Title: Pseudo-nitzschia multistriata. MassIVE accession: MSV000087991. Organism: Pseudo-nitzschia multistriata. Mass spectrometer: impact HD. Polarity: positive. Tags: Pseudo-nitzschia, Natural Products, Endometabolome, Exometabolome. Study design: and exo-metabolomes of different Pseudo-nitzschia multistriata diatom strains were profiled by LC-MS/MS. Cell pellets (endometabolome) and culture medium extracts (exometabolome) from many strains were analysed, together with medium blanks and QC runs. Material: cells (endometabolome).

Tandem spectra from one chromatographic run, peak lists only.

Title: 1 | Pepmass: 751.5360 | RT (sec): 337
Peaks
146.954  2
184.049  30
311.243  2
495.290  19
496.295  4
497.303  11
498.308  2
567.440  2
691.429  1
751.536  100

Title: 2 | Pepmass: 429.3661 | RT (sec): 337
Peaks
149.068  15
163.087  17
165.066  100
166.068  12
177.066  25
191.084  21
205.101  18
219.117  9
233.135  7
429.366  12

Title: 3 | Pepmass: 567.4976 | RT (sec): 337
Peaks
135.086  11
237.204  12
282.266  8
310.297  8
311.245  74
312.247  12
313.260  100
314.265  20
549.484  17
550.491  12

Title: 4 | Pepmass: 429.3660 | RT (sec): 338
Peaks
149.068  12
163.086  16
165.065  100
166.068  10
175.088  6
177.067  19
191.084  16
205.101  16
219.118  9
429.366  9

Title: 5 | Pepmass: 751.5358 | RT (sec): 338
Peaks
184.050  48
185.052  2
243.065  2
311.245  4
495.289  20
496.292  5
497.302  12
498.312  3
567.440  1
751.537  100

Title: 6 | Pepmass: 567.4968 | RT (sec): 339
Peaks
109.068  17
119.053  11
219.192  11
237.205  10
282.265  28
310.299  16
311.244  86
312.249  15
313.260  100
314.265  16

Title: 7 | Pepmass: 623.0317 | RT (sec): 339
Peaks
331.943  12
393.960  17
413.973  11
415.964  13
475.989  21
477.985  33
540.004  100
541.005  15
558.016  26
623.031  93

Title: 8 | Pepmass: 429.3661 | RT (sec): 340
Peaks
149.068  12
163.086  13
164.057  10
165.065  100
166.069  11
177.067  21
191.084  15
205.101  16
219.118  8
429.366  8

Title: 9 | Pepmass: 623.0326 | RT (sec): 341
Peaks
331.945  14
393.963  18
415.967  11
455.980  17
475.988  15
477.985  28
540.004  88
541.006  12
558.010  23
623.032  100

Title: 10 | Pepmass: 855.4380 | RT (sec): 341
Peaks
184.050  5
325.201  4
345.196  9
399.244  18
400.245  4
625.272  7
629.419  100
630.419  41
631.425  8
855.433  7

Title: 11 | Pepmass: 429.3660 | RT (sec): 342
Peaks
149.068  10
163.085  14
165.065  100
166.069  13
175.086  14
177.065  23
191.084  22
192.085  8
204.096  8
205.101  16

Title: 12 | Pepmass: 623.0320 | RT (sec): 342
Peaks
393.961  23
413.967  15
415.963  14
455.980  18
475.988  21
477.985  37
540.004  99
541.005  11
558.016  34
623.031  100

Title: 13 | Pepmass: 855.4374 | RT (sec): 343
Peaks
184.049  7
305.198  6
345.196  6
399.242  14
571.219  4
625.266  5
629.417  100
630.420  38
631.423  11
855.435  11

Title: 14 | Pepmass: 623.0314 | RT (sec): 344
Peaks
393.965  13
413.969  14
415.967  16
455.985  15
475.989  26
477.984  38
540.003  95
541.005  17
558.014  34
623.031  100

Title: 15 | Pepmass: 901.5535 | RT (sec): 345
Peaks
533.250  30
591.260  46
592.265  38
593.273  100
594.272  50
627.280  67
869.527  75
883.546  28
884.542  28
901.557  72

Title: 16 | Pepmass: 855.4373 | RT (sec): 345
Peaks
184.051  8
305.193  5
345.193  7
399.242  17
629.418  100
630.422  41
631.432  27
632.432  8
853.415  6
855.432  10

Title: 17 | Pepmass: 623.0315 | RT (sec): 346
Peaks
331.940  10
393.962  21
413.971  11
415.967  13
455.981  13
475.987  20
477.985  33
540.003  85
558.016  23
623.032  100

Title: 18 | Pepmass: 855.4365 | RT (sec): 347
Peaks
184.049  14
345.190  11
399.242  33
625.265  7
629.418  100
630.421  46
631.432  94
632.437  43
853.427  10
855.426  9

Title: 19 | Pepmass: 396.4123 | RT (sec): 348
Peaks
128.113  1
130.129  13
131.133  1
284.281  5
285.285  1
340.347  16
341.348  5
396.412  100

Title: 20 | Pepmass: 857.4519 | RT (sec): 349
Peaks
184.053  5
347.207  7
399.245  14
400.246  5
629.419  46
630.419  16
631.433  100
632.438  52
633.437  7
857.451  6

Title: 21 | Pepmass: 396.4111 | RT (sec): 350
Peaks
123.081  2
124.058  2
128.111  2
130.129  10
186.164  3
200.181  2
284.279  4
340.345  25
341.349  2
396.411  100

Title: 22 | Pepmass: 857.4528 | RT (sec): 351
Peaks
325.201  7
347.206  8
399.245  15
625.270  7
629.420  17
630.422  11
631.435  100
632.439  40
633.444  7
857.453  9

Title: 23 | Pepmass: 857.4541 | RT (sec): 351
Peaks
325.200  6
347.206  9
399.242  22
400.246  5
629.414  20
630.424  10
631.433  100
632.439  51
633.443  8
857.451  8

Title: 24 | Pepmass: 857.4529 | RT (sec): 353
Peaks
325.197  6
347.207  8
399.241  14
625.263  6
629.418  11
630.422  8
631.434  100
632.436  52
633.439  13
857.457  8

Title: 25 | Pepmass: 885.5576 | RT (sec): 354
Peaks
533.252  53
534.254  16
592.265  39
593.275  100
594.277  34
595.278  8
867.547  50
868.550  34
869.554  10
885.556  54

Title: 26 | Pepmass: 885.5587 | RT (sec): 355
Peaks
533.252  50
534.255  19
592.267  39
593.274  100
594.278  35
595.280  7
867.547  46
868.550  28
869.555  9
885.558  54

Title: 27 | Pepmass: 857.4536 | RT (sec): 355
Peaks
248.982  5
307.212  4
347.208  10
381.231  3
399.242  17
629.420  10
631.434  100
632.436  44
633.441  18
857.460  10

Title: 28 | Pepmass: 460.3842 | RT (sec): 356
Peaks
164.058  29
165.065  64
176.058  22
177.068  30
189.068  27
190.073  20
203.085  100
204.090  24
217.102  40
428.357  48

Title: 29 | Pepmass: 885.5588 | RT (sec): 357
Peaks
533.250  48
534.254  16
592.267  35
593.273  100
594.276  34
595.277  6
657.447  5
867.547  32
868.552  17
885.559  55

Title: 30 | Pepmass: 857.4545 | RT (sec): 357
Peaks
184.053  5
325.201  5
347.209  6
399.246  13
625.263  4
629.416  9
631.433  100
632.437  37
633.442  6
857.454  8

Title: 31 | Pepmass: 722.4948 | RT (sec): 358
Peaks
184.052  11
439.199  21
495.262  94
496.265  32
551.327  100
552.332  38
607.390  71
608.396  42
663.452  31
664.460  17

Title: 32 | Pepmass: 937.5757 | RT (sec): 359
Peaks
404.188  13
432.189  15
492.209  61
493.213  22
523.234  19
599.250  37
627.246  87
628.248  36
659.272  100
660.273  36

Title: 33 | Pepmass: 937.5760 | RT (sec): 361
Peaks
432.184  16
492.209  76
493.214  25
523.230  14
599.248  36
600.254  14
627.244  95
628.250  36
659.274  100
660.277  39

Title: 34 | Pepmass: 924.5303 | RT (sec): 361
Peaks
525.211  32
526.212  21
543.222  37
555.183  27
587.212  100
588.216  43
589.212  23
646.227  91
647.230  51
648.224  22

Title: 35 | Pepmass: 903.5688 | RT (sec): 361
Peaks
565.239  14
591.260  100
592.261  68
593.270  20
609.272  52
625.266  32
626.269  17
627.242  15
886.569  15
903.564  43

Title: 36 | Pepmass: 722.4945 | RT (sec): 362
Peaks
184.050  13
439.199  29
495.260  100
496.264  43
551.326  89
552.328  33
607.392  72
608.398  44
663.457  40
664.452  13

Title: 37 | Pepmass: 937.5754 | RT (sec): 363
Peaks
432.186  20
492.208  87
493.213  23
523.229  17
599.248  51
600.251  17
627.245  97
628.248  43
659.272  100
660.275  38

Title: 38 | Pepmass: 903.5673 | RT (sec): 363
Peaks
565.246  30
566.246  19
591.260  100
592.260  68
608.259  24
609.267  72
610.274  19
624.259  29
625.263  71
903.567  66

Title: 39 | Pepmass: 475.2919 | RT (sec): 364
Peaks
135.048  5
147.089  11
251.029  100
252.031  16
307.095  84
308.103  14
363.162  57
364.168  9
473.347  5

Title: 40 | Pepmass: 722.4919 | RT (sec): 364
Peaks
439.199  16
495.260  97
496.263  42
551.326  100
552.328  35
553.337  12
607.393  99
608.396  41
663.455  54
664.458  28

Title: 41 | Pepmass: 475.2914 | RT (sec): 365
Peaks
181.099  5
251.028  53
252.033  9
307.096  100
308.099  14
363.162  36
364.168  14
419.230  7
473.337  5

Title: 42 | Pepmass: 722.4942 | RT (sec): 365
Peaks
184.051  13
439.199  24
495.263  94
496.263  28
551.326  100
552.331  32
607.389  65
608.392  24
663.458  37
664.457  13

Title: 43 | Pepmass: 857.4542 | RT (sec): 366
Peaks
184.049  13
399.245  21
559.256  12
629.428  16
631.433  100
632.440  40
633.445  78
634.452  31
855.441  13
857.450  19

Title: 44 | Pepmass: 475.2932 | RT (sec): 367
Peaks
123.052  6
251.030  100
252.028  11
269.040  6
307.097  86
308.098  14
325.106  6
363.163  62
364.167  15
473.337  8

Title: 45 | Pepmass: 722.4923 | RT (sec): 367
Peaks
439.194  20
495.263  100
496.269  24
551.328  96
552.330  34
553.330  11
607.390  92
608.392  41
663.456  46
664.458  20

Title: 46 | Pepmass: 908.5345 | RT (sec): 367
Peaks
570.212  51
571.220  57
572.217  20
580.195  23
613.225  57
614.233  15
629.216  15
630.233  100
631.236  69
632.232  27

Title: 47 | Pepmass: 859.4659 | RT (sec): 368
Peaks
307.213  6
399.240  35
625.272  8
631.433  78
632.435  34
633.447  100
634.453  34
635.457  9
857.461  9
859.473  11

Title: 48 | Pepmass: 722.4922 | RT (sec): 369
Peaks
439.197  16
495.263  100
496.264  31
551.326  100
552.331  38
607.392  62
608.391  24
663.454  37
664.453  21
685.440  14

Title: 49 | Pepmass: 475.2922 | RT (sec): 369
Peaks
124.055  6
169.058  7
251.028  90
252.035  19
307.097  100
308.096  7
363.163  74
364.166  19
473.342  8
475.294  6

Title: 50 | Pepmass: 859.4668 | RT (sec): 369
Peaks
248.987  7
399.240  19
578.276  7
631.432  43
632.436  27
633.449  100
634.452  40
635.459  7
857.449  11
859.479  8

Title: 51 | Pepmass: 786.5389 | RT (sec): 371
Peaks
122.066  24
124.056  83
495.263  64
551.328  72
552.330  29
557.417  100
558.421  49
607.393  62
608.395  35
663.456  36

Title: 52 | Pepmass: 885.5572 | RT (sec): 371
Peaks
533.249  18
592.263  36
593.275  100
594.276  38
595.282  9
657.453  10
659.465  11
867.546  12
883.547  9
885.556  16

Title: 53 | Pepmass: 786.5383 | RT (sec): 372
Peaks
124.056  67
495.261  48
496.262  20
551.329  59
552.329  22
557.416  100
558.420  50
607.390  50
608.397  27
663.454  28

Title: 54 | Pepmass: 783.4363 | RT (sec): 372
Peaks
122.065  22
124.055  50
184.052  30
495.263  25
551.325  31
555.401  21
557.416  100
558.419  43
607.389  37
783.434  19

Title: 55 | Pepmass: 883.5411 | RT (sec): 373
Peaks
533.250  37
534.256  20
592.268  40
593.275  100
594.278  30
657.441  4
659.464  9
869.556  4
881.454  9
883.547  44

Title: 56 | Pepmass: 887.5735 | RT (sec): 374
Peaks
533.252  45
534.255  25
592.266  36
593.275  100
594.279  57
595.278  12
869.560  14
884.543  27
885.557  14
887.573  71

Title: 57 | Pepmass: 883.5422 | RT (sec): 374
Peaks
533.253  39
534.253  8
535.261  4
592.267  28
593.275  100
594.278  28
659.463  7
869.558  10
881.459  5
883.543  39

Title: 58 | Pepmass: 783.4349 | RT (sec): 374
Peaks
122.064  13
124.055  34
184.050  14
495.262  21
551.328  23
555.400  16
557.416  100
558.419  36
607.390  27
783.439  17

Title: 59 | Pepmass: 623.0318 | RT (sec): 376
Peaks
393.963  21
413.968  15
415.965  11
455.981  19
475.989  22
477.984  40
540.003  87
541.006  11
558.014  29
623.032  100

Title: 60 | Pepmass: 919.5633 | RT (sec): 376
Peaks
537.251  14
565.241  34
566.248  13
581.236  33
582.245  16
599.247  28
600.253  14
641.261  100
642.261  26
919.568  35

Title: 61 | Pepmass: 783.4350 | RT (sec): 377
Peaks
122.064  10
124.055  31
184.049  20
495.262  20
551.263  10
551.326  31
557.415  100
558.419  34
607.392  22
663.457  15

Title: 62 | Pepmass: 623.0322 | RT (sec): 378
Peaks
331.943  12
393.962  19
415.965  12
455.983  17
475.989  19
477.986  32
540.004  96
541.005  12
558.015  30
623.031  100

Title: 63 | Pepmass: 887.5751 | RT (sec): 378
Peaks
533.251  44
534.256  14
592.267  32
593.274  100
594.277  36
659.470  7
869.563  14
870.561  10
885.558  14
887.577  68

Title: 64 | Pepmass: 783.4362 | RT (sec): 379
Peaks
122.065  13
124.055  37
184.049  23
495.262  24
551.327  37
557.416  100
558.422  27
607.392  33
663.455  23
783.431  13

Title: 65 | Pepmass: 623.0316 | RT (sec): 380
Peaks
331.941  13
393.962  21
413.968  16
415.967  16
455.981  20
475.988  24
477.984  37
540.003  96
558.015  36
623.032  100

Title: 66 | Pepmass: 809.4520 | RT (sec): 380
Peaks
121.071  4
184.050  33
185.051  9
325.224  8
351.239  8
583.432  100
584.435  38
585.441  13
806.423  4
809.452  14

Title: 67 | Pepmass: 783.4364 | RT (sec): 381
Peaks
122.066  21
124.056  58
184.050  27
495.262  27
551.329  22
552.327  20
557.417  100
558.418  33
607.398  25
663.461  13

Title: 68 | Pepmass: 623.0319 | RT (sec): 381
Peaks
331.943  13
393.962  21
413.969  14
415.967  15
455.981  16
475.989  23
477.985  40
540.004  100
558.015  33
623.032  100

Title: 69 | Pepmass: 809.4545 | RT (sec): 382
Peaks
184.049  23
197.061  3
325.223  8
345.190  4
351.236  5
583.432  100
584.436  35
585.437  8
807.429  5
809.451  14

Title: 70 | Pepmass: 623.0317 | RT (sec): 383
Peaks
331.941  13
393.962  26
413.970  16
415.965  14
455.982  21
475.989  24
477.985  42
540.003  100
558.014  31
623.032  100

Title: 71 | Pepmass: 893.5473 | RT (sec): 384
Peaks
481.182  7
555.221  27
556.222  10
557.223  5
583.214  7
614.237  100
615.242  72
616.241  30
617.244  14
893.551  4

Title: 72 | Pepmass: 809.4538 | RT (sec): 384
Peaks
184.049  22
185.052  9
325.227  3
347.214  3
373.230  4
583.431  100
584.435  38
585.437  11
806.424  6
809.458  11

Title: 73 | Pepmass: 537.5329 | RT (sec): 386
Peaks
254.230  2
281.281  13
282.264  100
283.268  19
284.269  2
299.293  11
300.294  2
307.094  2
363.164  3
537.532  2

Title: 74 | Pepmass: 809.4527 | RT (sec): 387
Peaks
184.050  20
248.988  4
285.230  5
325.231  5
345.197  5
347.215  5
353.253  5
583.434  100
584.432  35
806.421  4

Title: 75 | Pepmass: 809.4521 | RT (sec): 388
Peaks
184.050  25
185.054  12
325.225  5
345.196  4
353.251  7
583.431  100
584.436  33
585.441  6
807.423  5
809.460  14

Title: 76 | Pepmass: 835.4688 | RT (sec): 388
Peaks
184.049  3
307.210  3
325.224  4
399.240  11
609.448  100
610.449  36
611.455  5
625.269  3
832.439  5
835.469  12

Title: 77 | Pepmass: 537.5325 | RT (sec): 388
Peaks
124.059  4
251.027  7
281.278  15
282.264  100
283.267  21
284.271  3
299.291  21
307.092  6
308.102  4
363.164  15

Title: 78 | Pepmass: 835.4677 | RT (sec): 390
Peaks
184.049  9
325.206  8
326.210  7
399.241  16
609.449  100
610.452  44
611.453  11
625.264  8
832.437  10
835.467  12

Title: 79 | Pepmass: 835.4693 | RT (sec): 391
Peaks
184.049  6
399.246  10
609.447  100
610.449  41
611.460  9
625.266  10
832.431  10
833.441  7
833.549  7
835.463  13

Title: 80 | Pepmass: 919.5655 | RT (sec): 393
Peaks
581.235  33
599.248  100
600.255  42
640.294  29
641.291  42
642.300  18
859.539  43
860.545  26
861.547  21
877.553  38

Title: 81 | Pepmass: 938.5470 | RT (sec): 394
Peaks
555.185  14
601.228  100
602.233  51
603.231  21
604.230  8
628.219  6
629.222  14
660.245  11
661.249  8
879.539  7

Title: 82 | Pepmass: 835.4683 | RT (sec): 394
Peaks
184.050  11
399.242  11
609.446  100
610.452  48
611.451  10
625.263  9
832.431  8
833.438  13
833.558  8
835.477  18

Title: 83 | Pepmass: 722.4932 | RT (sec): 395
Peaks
439.196  16
495.262  90
496.266  28
551.327  100
552.330  39
553.333  7
607.391  84
608.395  35
663.455  46
664.458  22

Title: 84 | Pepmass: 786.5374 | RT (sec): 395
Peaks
122.065  26
124.056  100
495.263  63
496.265  21
551.327  80
552.330  29
607.391  67
608.396  31
663.455  40
664.460  21

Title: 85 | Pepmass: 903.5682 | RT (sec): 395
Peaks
551.225  38
555.261  21
583.255  100
584.255  44
593.240  18
625.267  72
626.270  27
861.557  39
862.562  24
903.572  45

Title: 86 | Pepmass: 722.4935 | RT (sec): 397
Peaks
439.197  18
495.262  94
496.265  30
551.327  100
552.330  37
607.391  81
608.394  34
663.455  45
664.460  21
685.437  9

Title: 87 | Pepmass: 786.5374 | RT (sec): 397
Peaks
122.065  24
124.056  100
495.263  62
496.265  20
551.326  75
552.330  27
607.391  67
608.394  29
663.455  43
664.459  24

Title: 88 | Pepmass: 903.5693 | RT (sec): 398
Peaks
551.230  33
555.260  19
583.255  100
584.255  33
593.241  23
625.266  80
626.268  28
861.558  31
862.569  30
903.567  63

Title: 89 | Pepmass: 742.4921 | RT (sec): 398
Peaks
80.011  20
439.194  12
495.261  89
496.268  34
551.326  100
552.331  42
607.391  95
608.395  32
663.455  45
664.458  23

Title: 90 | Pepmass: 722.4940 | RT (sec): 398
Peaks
439.197  21
495.262  100
496.264  33
551.326  97
552.330  36
607.391  75
608.394  33
663.455  37
664.458  19
685.437  8

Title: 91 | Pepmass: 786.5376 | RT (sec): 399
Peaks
122.065  23
124.056  100
495.262  63
496.266  18
551.327  69
552.330  25
559.432  16
607.391  61
608.395  32
663.455  36

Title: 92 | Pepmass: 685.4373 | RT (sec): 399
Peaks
683.434  2
685.437  100

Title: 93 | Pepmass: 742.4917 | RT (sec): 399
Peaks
80.011  23
439.195  18
495.262  100
496.263  30
551.325  100
552.326  29
607.391  89
608.394  48
663.454  36
664.457  21

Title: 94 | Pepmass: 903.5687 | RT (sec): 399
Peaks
583.255  100
584.255  32
591.254  21
593.244  19
597.270  25
625.267  67
626.268  25
861.559  30
862.566  22
903.567  61

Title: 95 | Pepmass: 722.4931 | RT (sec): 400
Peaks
439.197  18
495.262  100
496.265  29
551.327  96
552.329  37
607.391  67
608.395  30
609.399  7
663.455  38
664.460  21

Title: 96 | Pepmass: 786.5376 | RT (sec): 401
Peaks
122.066  32
124.056  100
495.263  58
496.263  19
551.327  77
552.333  28
559.433  33
607.391  74
608.394  32
663.456  37

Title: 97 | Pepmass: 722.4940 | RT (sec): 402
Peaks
439.197  22
495.262  100
496.265  31
551.326  98
552.330  33
553.332  7
607.390  68
608.393  29
663.456  35
664.456  17

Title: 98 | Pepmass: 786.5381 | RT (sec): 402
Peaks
122.065  35
124.056  100
495.262  58
551.327  64
552.332  22
559.432  38
607.390  53
608.393  26
663.458  31
664.458  16

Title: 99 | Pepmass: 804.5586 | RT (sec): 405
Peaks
86.060  3
124.967  2
139.046  2
159.088  1
184.050  100
185.054  11
194.977  2
313.262  2
583.435  4
804.557  9

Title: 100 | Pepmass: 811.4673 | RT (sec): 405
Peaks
325.222  7
353.255  7
577.261  5
583.430  28
584.441  9
585.450  100
586.451  30
808.437  15
809.448  13
811.468  19
